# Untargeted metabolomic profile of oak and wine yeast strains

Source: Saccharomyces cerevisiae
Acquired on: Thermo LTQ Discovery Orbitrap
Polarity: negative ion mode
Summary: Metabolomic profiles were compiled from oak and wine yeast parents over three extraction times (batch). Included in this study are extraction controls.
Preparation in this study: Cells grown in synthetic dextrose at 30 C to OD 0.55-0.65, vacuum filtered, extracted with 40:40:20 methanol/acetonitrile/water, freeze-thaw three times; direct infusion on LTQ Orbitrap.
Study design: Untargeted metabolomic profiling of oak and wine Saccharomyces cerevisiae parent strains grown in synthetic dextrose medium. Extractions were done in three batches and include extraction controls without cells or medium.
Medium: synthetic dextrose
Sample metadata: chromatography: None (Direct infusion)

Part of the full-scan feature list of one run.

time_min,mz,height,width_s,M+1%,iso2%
0.07,96.961,5.9e6,1,-,-
0.07,307.195,1.4e6,6,15,-
0.07,367.106,1.3e6,1,-,-
0.07,366.109,2.9e5,1,-,-
0.07,118.943,2.0e5,12,-,-
0.07,359.120,2.0e5,2,-,-
0.07,132.031,1.8e5,4,-,-
0.07,168.028,1.8e5,2,-,-
0.07,141.017,1.4e5,2,-,-
0.07,381.232,1.2e5,5,-,-
0.07,178.973,7.3e4,3,-,-
0.07,153.017,6.5e4,3,-,-
0.07,425.259,5.7e4,3,-,-
0.07,139.007,4.9e4,2,-,-
0.07,352.225,3.9e4,3,-,-
0.08,293.180,9.2e5,7,12,-
0.08,79.958,8.6e5,1,-,-
0.08,279.164,5.9e5,5,-,-
0.08,178.964,3.1e5,10,-,-
0.08,299.006,2.1e5,8,-,-
0.08,323.190,1.0e5,5,-,-
0.08,208.974,9.1e4,7,-,-
0.08,265.996,6.4e4,10,-,-
0.08,353.201,5.0e4,5,-,-
0.08,321.211,4.4e4,5,-,-
0.08,216.929,4.3e4,13,-,-
0.09,111.009,1.0e5,3,-,-
0.09,379.070,9.0e4,2,-,-
0.09,284.014,4.3e4,3,-,-
0.09,356.900,2.8e4,4,-,-
0.10,190.964,1.1e5,10,-,-
0.10,96.961,1.8e7,2,-,-
0.10,216.919,2.5e5,10,-,-
0.10,174.938,1.4e5,8,-,-
0.10,456.809,5.9e4,5,-,-
0.10,171.007,4.1e4,10,-,-
0.11,255.233,3.2e6,8,14,-
0.11,311.169,8.3e5,10,-,-
0.11,265.148,5.5e5,10,14,-
0.11,336.859,3.3e5,5,-,-
0.11,171.140,2.5e5,7,-,-
0.11,339.200,2.4e5,10,-,-
0.11,282.252,2.0e5,8,-,-
0.11,199.171,1.9e5,8,-,-
0.11,297.244,1.0e5,8,-,-
0.11,280.168,7.7e4,5,-,-
0.11,259.023,7.0e4,10,-,-
0.11,272.089,5.3e4,7,-,-
0.11,217.909,4.5e4,5,-,-
0.11,474.779,3.7e4,4,-,-
0.12,79.958,2.5e6,3,-,-
0.12,271.228,2.2e5,8,18,-
0.12,97.960,1.3e5,8,-,-
0.12,91.041,1.2e5,8,-,-
0.12,98.965,1.1e5,6,-,-
0.12,485.783,5.0e4,7,-,-
0.12,183.013,3.7e4,7,-,-
0.12,87.549,1.8e4,4,-,-
0.13,96.961,1.7e7,6,-,-
0.13,227.202,1.2e6,7,12,-
0.13,325.185,7.0e5,10,23,5
0.13,253.218,6.0e5,7,15,-
0.13,196.924,3.4e5,5,-,-
0.13,78.959,3.2e5,9,-,-
0.13,299.260,2.8e5,8,19,-
0.13,314.877,1.4e5,5,-,-
0.13,223.029,1.2e5,9,-,-
0.13,88.041,1.0e5,7,-,-
0.13,196.932,6.2e4,5,-,-
0.13,241.218,5.9e4,8,-,-
0.13,450.801,5.3e4,4,-,-
0.13,338.989,4.8e4,6,-,-
0.14,194.928,4.3e6,5,-,-
0.14,216.910,3.1e6,7,-,-
0.14,281.249,1.3e6,8,-,-
0.14,98.956,8.0e5,7,-,-
0.14,284.268,4.3e5,9,-,-
0.14,368.807,2.0e5,6,-,-
0.14,472.783,1.3e5,6,-,-
0.14,330.851,1.3e5,5,-,-
0.14,116.072,9.6e4,7,-,-
0.14,234.883,7.9e4,7,-,-
0.14,218.914,4.8e4,6,-,-
0.14,101.025,5.1e5,10,-,-
0.14,352.833,5.1e5,6,-,-
0.14,89.025,4.6e5,13,-,-
0.14,71.014,3.2e5,11,-,-
0.14,218.906,2.1e5,7,-,-
0.14,119.036,1.6e5,13,-,-
0.14,130.088,9.8e4,8,-,-
0.14,87.009,9.1e4,11,-,-
0.14,354.830,7.7e4,6,-,-
0.14,131.035,7.4e4,14,-,-
0.14,95.014,7.2e4,11,-,-
0.14,114.057,6.9e4,6,-,-
0.14,254.904,6.9e4,5,-,-
0.14,143.047,5.2e4,10,-,-
0.14,164.072,3.9e4,6,-,-
0.14,466.774,3.6e4,4,-,-
0.14,313.165,3.5e4,7,-,-
